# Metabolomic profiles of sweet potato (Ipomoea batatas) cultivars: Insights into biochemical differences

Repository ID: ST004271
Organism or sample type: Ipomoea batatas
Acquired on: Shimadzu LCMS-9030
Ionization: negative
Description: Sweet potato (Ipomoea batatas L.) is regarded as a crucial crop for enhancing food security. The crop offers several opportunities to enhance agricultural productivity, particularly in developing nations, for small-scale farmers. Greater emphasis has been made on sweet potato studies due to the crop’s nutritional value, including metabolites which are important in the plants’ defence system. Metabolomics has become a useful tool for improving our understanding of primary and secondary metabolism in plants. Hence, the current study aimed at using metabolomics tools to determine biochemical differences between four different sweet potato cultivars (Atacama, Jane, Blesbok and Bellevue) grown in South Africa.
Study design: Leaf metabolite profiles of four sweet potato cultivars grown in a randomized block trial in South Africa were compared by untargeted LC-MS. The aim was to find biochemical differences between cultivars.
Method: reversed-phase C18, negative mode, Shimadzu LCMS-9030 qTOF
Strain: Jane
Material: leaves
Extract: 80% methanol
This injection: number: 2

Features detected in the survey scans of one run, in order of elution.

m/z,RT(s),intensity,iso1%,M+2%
162.8386,29,1.2e3,-,-
219.8452,29,9.3e2,-,-
226.9661,30,1.9e3,-,-
160.8416,30,1.4e3,-,-
408.9352,30,1.1e3,-,-
322.9413,30,2.4e3,-,-
275.9068,30,1.4e3,-,-
304.9090,30,1.1e3,-,-
324.9400,30,1.1e3,-,-
390.8914,30,9.8e2,-,-
458.9026,30,9.6e2,-,-
380.9271,30,1.9e3,-,-
340.9465,30,1.8e3,36,46
495.9103,30,1.6e3,-,-
389.8878,30,1.6e3,-,-
496.9069,30,1.5e3,49,-
234.9348,30,1.3e3,-,-
392.9139,30,1.3e3,-,-
323.9421,30,1.2e3,-,-
404.9154,30,1.0e3,-,-
391.9177,30,1.0e3,-,-
236.9325,30,9.0e2,-,-
381.9279,30,9.0e2,-,-
391.8851,30,8.8e2,-,-
264.9277,30,2.9e3,30,-
494.9078,30,2.3e3,-,-
458.8709,30,1.5e3,-,-
454.9272,30,1.3e3,-,-
377.9117,30,1.0e3,-,-
382.9255,30,9.5e2,-,-
462.8959,30,9.5e2,-,-
376.9113,31,2.2e3,-,-
418.8902,31,1.9e3,43,44
263.9313,31,1.7e3,-,-
378.9087,31,1.7e3,-,-
642.8500,31,9.2e2,-,-
574.8666,31,9.2e2,-,-
492.8902,31,1.0e3,-,-
503.8712,31,9.8e2,-,-
944.8416,31,9.4e2,-,-
464.8943,31,8.9e2,-,-
588.9064,31,3.4e3,60,37
587.9070,31,3.2e3,-,-
730.8800,31,2.0e3,-,-
656.8829,31,1.8e3,60,-
558.9102,31,1.8e3,-,-
786.8675,31,1.4e3,-,-
789.8692,31,1.2e3,-,-
742.8693,31,9.8e2,-,-
740.8676,31,8.8e2,-,-
586.9061,31,3.5e3,-,-
588.9043,31,3.5e3,60,37
402.9172,31,2.8e3,43,-
559.9113,31,2.1e3,-,-
702.8850,31,1.9e3,64,-
655.8859,31,1.5e3,-,-
844.8588,31,1.4e3,-,-
732.8804,31,1.3e3,-,-
729.8812,31,1.2e3,-,-
744.8726,31,1.2e3,-,-
790.8706,31,1.1e3,-,-
930.8441,31,1.1e3,-,-
488.9045,31,1.1e3,51,104
700.8868,31,1.0e3,-,-
733.8816,31,1.0e3,-,-
760.3806,31,9.2e2,-,-
417.8926,31,9.2e2,-,-
628.8870,32,2.8e3,60,49
760.8751,32,2.5e3,56,39
626.8873,32,2.4e3,-,-
759.8768,32,2.1e3,-,-
644.8950,32,1.9e3,64,-
902.8491,32,1.8e3,75,71
874.8533,32,1.8e3,74,62
845.8627,32,1.7e3,-,-
674.8878,32,1.7e3,56,56
787.8710,32,1.4e3,-,-
654.8840,32,1.4e3,-,-
616.9010,32,1.4e3,-,-
901.8517,32,1.3e3,-,-
518.8982,32,1.2e3,-,-
716.8745,32,1.1e3,-,-
888.8486,32,1.0e3,-,-
701.8871,32,9.7e2,-,-
615.9025,32,9.5e2,-,-
631.8901,32,9.4e2,-,-
929.8411,32,9.0e2,-,-
560.9089,32,2.1e3,59,40
627.8881,32,1.8e3,-,-
788.8693,32,1.6e3,-,-
756.8353,32,1.4e3,-,-
643.8687,32,2.0e3,-,-
672.8648,32,2.4e3,-,-
560.8851,32,2.1e3,-,-
511.8843,32,1.9e3,-,-
728.8382,32,1.4e3,-,-
842.8190,32,1.4e3,-,-
712.8451,32,1.3e3,-,-
598.8649,32,1.0e3,-,-
274.0444,32,9.4e2,-,-
446.9034,32,9.2e2,-,-
640.8460,32,3.2e3,60,-
510.8821,32,3.0e3,-,-
470.9016,32,2.7e3,-,-
512.8814,32,2.5e3,-,-
668.8434,32,1.7e3,64,-
624.8642,32,1.5e3,56,-
471.9014,32,1.5e3,-,-
216.9689,32,8.9e2,-,-
590.8399,32,8.8e2,-,-
396.9005,33,2.9e3,43,60
528.8649,33,2.0e3,-,-
476.8586,33,1.5e3,-,-
538.8887,33,1.4e3,-,-
527.8681,33,1.3e3,-,-
303.9117,33,1.2e3,-,-
752.8052,33,1.1e3,-,-
638.8245,33,3.3e3,52,-
508.8713,33,1.7e3,-,-
560.8202,33,1.7e3,51,74
362.8774,33,1.6e3,-,-
288.9366,33,1.6e3,-,-
278.9163,33,1.4e3,-,-
478.8541,33,1.4e3,-,-
130.9831,33,1.2e3,-,-
644.7803,33,1.2e3,-,-
676.7979,33,1.1e3,-,-
622.8495,33,9.9e2,-,-
356.9204,33,3.3e3,36,53
724.7864,33,2.7e3,-,-
424.9088,33,2.5e3,30,-
722.7863,33,2.1e3,57,-
530.8011,33,1.9e3,-,-
612.8273,33,1.8e3,-,-
444.8791,33,1.7e3,-,-
808.7508,33,1.4e3,-,-
714.7613,33,9.2e2,-,-
608.8054,33,3.4e3,40,81
382.1354,33,2.5e3,-,-
692.7681,33,2.1e3,-,-
446.8401,33,2.1e3,-,-
694.7677,33,1.5e3,-,-
646.7780,33,1.4e3,-,-
614.7642,33,1.3e3,-,-
336.1298,33,1.3e3,-,-
432.8512,33,1.2e3,-,-
448.8372,33,1.1e3,-,-
468.9920,33,1.1e3,-,-
226.9657,33,3.0e3,19,26
394.8891,33,2.6e3,-,-
248.8974,33,1.9e3,-,-
310.9274,33,1.6e3,-,-
332.8604,33,1.5e3,-,-
514.8164,33,1.5e3,-,-
430.8539,33,1.4e3,-,-
416.8216,33,1.2e3,-,-
684.7390,33,1.2e3,-,-
500.7839,33,1.1e3,-,-
361.0118,33,9.9e2,-,-
516.8149,33,9.3e2,-,-
700.7212,33,9.1e2,-,-
401.0162,34,2.3e3,-,-
402.8318,34,1.8e3,-,-
494.8247,34,1.6e3,-,-
232.9108,34,1.6e3,-,-
316.8733,34,1.4e3,-,-
578.7852,34,1.3e3,-,-
662.7477,34,1.1e3,-,-
148.9496,34,1.0e3,-,-
484.7981,34,1.0e3,-,-
682.7421,34,9.8e2,-,-
400.8335,34,2.3e3,-,-
296.8820,34,2.3e3,-,-
380.8439,34,1.4e3,-,-
318.8701,34,1.1e3,-,-
286.8536,34,1.1e3,-,-
417.8240,34,9.2e2,-,-
370.8156,34,8.8e2,-,-
427.8534,34,1.7e3,-,-
343.8916,34,1.2e3,-,-
118.9302,34,1.1e3,-,-
538.7400,34,9.3e2,-,-
145.9493,34,1.6e3,-,-
545.1132,35,3.4e3,21,-
220.0823,35,1.9e3,-,-
146.0455,35,2.1e3,-,-
555.0377,35,1.9e3,-,-
535.0828,35,1.4e3,-,-
162.9395,35,1.3e3,-,-
275.0176,36,3.4e3,-,-
299.0981,36,2.6e3,-,-
253.0928,36,1.6e3,-,-
488.0663,36,1.6e3,-,-
113.0240,36,1.1e3,-,-
388.9982,36,1.0e3,-,-
545.0102,36,1.0e3,-,-
342.9925,36,8.8e2,-,-
119.0345,36,1.0e3,-,-
446.1513,36,1.6e3,-,-
415.0421,36,1.3e3,-,-
447.1358,36,2.1e3,-,-
401.1303,36,1.8e3,-,-
451.0184,36,1.5e3,-,-
264.9886,36,1.5e3,-,-
478.0378,36,1.4e3,-,-
486.2202,36,1.1e3,-,-
453.0164,36,9.8e2,-,-
365.0765,36,2.4e3,-,-
395.0604,36,1.8e3,-,-
488.1630,36,1.5e3,-,-
149.0451,36,1.5e3,-,-
445.1205,36,1.2e3,-,-
289.0696,36,1.1e3,-,-
607.1069,36,1.0e3,-,-
477.1486,36,8.8e2,-,-
507.1572,37,1.8e3,-,-
165.0402,37,3.0e3,-,-
181.0713,37,1.2e3,-,-
435.1265,37,1.4e3,-,-
233.9656,37,1.2e3,-,-
529.1474,37,1.0e3,-,-
337.0780,37,1.0e3,-,-
289.0333,37,9.2e2,-,-
384.1233,38,3.3e3,-,-
195.0506,38,1.7e3,-,-
430.8791,38,1.0e3,-,-
571.0929,38,2.7e3,31,-
267.0721,38,1.7e3,-,-
672.0457,38,1.3e3,-,-
437.1116,38,9.8e2,-,-
645.0262,38,9.0e2,-,-
453.1072,38,3.4e3,-,-
601.1764,38,1.1e3,-,-
289.0278,38,1.0e3,-,-
191.1521,39,1.9e3,-,-
533.1373,39,1.5e3,-,-
237.0614,39,1.0e3,-,-
385.1257,39,9.5e2,-,-
391.1062,39,3.5e3,-,-
254.0518,39,2.7e3,-,-
452.9615,39,1.3e3,-,-
242.0517,39,2.7e3,-,-
329.9273,39,1.7e3,-,-
101.0240,39,1.1e3,-,-
332.0672,39,9.6e2,-,-
304.9916,39,2.2e3,-,-
226.9963,39,1.3e3,-,-
764.8561,40,1.5e3,-,-
259.0228,40,1.5e3,-,-
241.0119,40,1.3e3,-,-
707.0212,40,1.2e3,-,-
291.9714,40,1.3e3,-,-
245.0426,40,1.2e3,-,-
254.0155,40,1.1e3,-,-
391.0691,40,9.5e2,-,-
482.9335,40,9.5e2,-,-
289.0325,40,8.9e2,-,-
726.8985,40,2.4e3,-,-
415.0056,40,1.9e3,-,-
682.9486,40,1.7e3,-,-
191.2221,40,1.3e3,-,-
191.2414,40,1.1e3,-,-
611.1456,40,9.2e2,-,-
129.0189,40,3.0e3,-,-
275.0215,40,2.7e3,-,-
547.0387,40,3.2e3,-,-
142.9983,40,1.3e3,-,-
400.9536,41,2.5e3,-,-
219.0145,41,2.1e3,-,-
364.9001,41,2.0e3,-,-
145.0140,41,2.0e3,-,-
956.8825,41,1.4e3,-,-
826.8691,41,1.0e3,-,-
584.9945,41,1.2e3,-,-
684.9562,41,1.1e3,-,-
364.9977,41,1.1e3,-,-
748.8777,41,1.1e3,-,-
374.9974,41,1.1e3,-,-
470.9590,41,1.1e3,-,-
862.8236,41,1.0e3,-,-
112.0117,42,1.9e3,-,-
912.9333,42,1.1e3,-,-
191.4542,42,1.0e3,-,-
777.0225,42,1.0e3,-,-
662.9858,42,9.0e2,-,-
646.9976,42,1.1e3,-,-
480.9372,42,1.9e3,-,-
364.0009,42,1.0e3,-,-
712.9168,42,9.0e2,-,-
594.8848,42,3.2e3,-,-
644.9893,42,2.0e3,-,-
498.9161,42,1.6e3,-,-
674.9583,42,1.3e3,-,-
596.8831,42,1.1e3,-,-
191.4851,42,9.7e2,-,-
174.0119,42,9.6e2,-,-
918.9263,42,2.2e3,-,-
453.1030,42,1.6e3,-,-
347.0181,42,1.4e3,-,-
673.9615,42,1.4e3,-,-
896.9477,42,8.8e2,-,-
460.9586,43,3.2e3,-,-
710.9177,43,2.1e3,-,-
651.9897,43,1.3e3,-,-
700.9423,43,1.1e3,-,-
134.0469,43,1.2e3,-,-
780.9170,43,9.1e2,-,-
808.8888,43,1.7e3,-,-
728.8980,43,1.4e3,-,-
902.9443,43,1.4e3,-,-
652.9873,43,1.2e3,-,-
770.9314,43,1.1e3,-,-
433.0029,43,3.0e3,-,-
597.0449,43,1.3e3,-,-
692.8568,43,1.1e3,-,-
824.8695,43,2.4e3,-,-
940.9002,43,1.5e3,-,-
846.8427,43,1.2e3,-,-
703.8988,43,1.2e3,-,-
542.9451,43,1.0e3,-,-
473.9150,44,3.3e3,-,-
459.9625,44,2.5e3,-,-
786.9130,44,1.6e3,-,-
407.0162,44,1.3e3,-,-
191.3975,44,1.3e3,-,-
462.8726,44,1.1e3,-,-
690.9419,44,1.8e3,-,-
629.0069,44,1.4e3,-,-
920.9252,44,1.0e3,-,-
635.0043,44,3.0e3,-,-
578.9039,44,2.2e3,-,-
191.3118,44,1.3e3,-,-
666.9636,44,1.3e3,-,-
474.9186,44,1.0e3,-,-
656.9844,44,9.6e2,-,-
591.0460,45,9.7e2,-,-
191.3993,45,9.4e2,-,-
406.0228,45,2.1e3,-,-
205.0351,45,2.1e3,-,-
502.9883,45,2.0e3,37,-
454.9748,45,1.0e3,-,-
541.9485,45,9.2e2,-,-
191.6326,45,9.5e2,-,-
221.0301,46,1.1e3,-,-
444.9746,46,1.6e3,-,-
417.0192,46,1.5e3,-,-
191.2603,46,1.1e3,-,-
399.0301,47,1.2e3,-,-
436.9634,47,1.4e3,-,-
441.0760,47,1.0e3,-,-
440.0816,47,1.8e3,-,-
565.0483,47,1.1e3,-,-
459.1362,48,2.0e3,-,-
191.1171,48,1.5e3,-,-
384.9713,48,1.5e3,-,-
586.0485,48,1.5e3,-,-
288.9878,48,1.3e3,-,-
117.0188,48,2.2e3,-,-
421.0398,48,2.0e3,-,-
191.1499,48,1.1e3,-,-
243.0613,48,1.0e3,-,-
147.0296,48,3.4e3,-,-
318.0581,48,1.5e3,-,-
452.9796,48,1.3e3,-,-
427.0041,48,1.2e3,-,-
347.0222,48,2.1e3,-,-
453.1045,48,2.0e3,-,-
513.1152,48,1.9e3,-,-
347.0166,49,2.9e3,-,-
443.9804,49,1.1e3,-,-
377.9526,49,1.0e3,-,-
531.0601,49,1.1e3,-,-
607.2102,49,1.0e3,-,-
191.1338,49,8.8e2,-,-
310.9685,50,1.7e3,-,-
363.0342,50,1.5e3,-,-
337.0445,50,1.4e3,-,-
319.0535,50,1.1e3,-,-
360.0717,50,1.0e3,-,-
453.1082,50,1.7e3,-,-
388.1183,51,3.1e3,-,-
191.1545,51,1.2e3,-,-
289.0314,51,1.1e3,-,-
322.1146,51,3.4e3,18,-
431.1047,51,1.9e3,-,-
462.1554,51,1.0e3,-,-
489.1467,51,1.0e3,-,-
467.0510,51,8.9e2,-,-
370.0861,52,1.5e3,-,-
347.0578,52,1.0e3,-,-
555.1162,52,9.8e2,-,-
407.0362,52,9.0e2,-,-
415.1463,52,1.4e3,-,-
453.1017,52,1.0e3,-,-
405.0639,53,1.4e3,-,-
427.0108,54,8.9e2,-,-
457.0673,54,9.6e2,-,-
133.0503,54,1.0e3,-,-
191.1190,55,1.3e3,-,-
135.0450,55,1.1e3,-,-
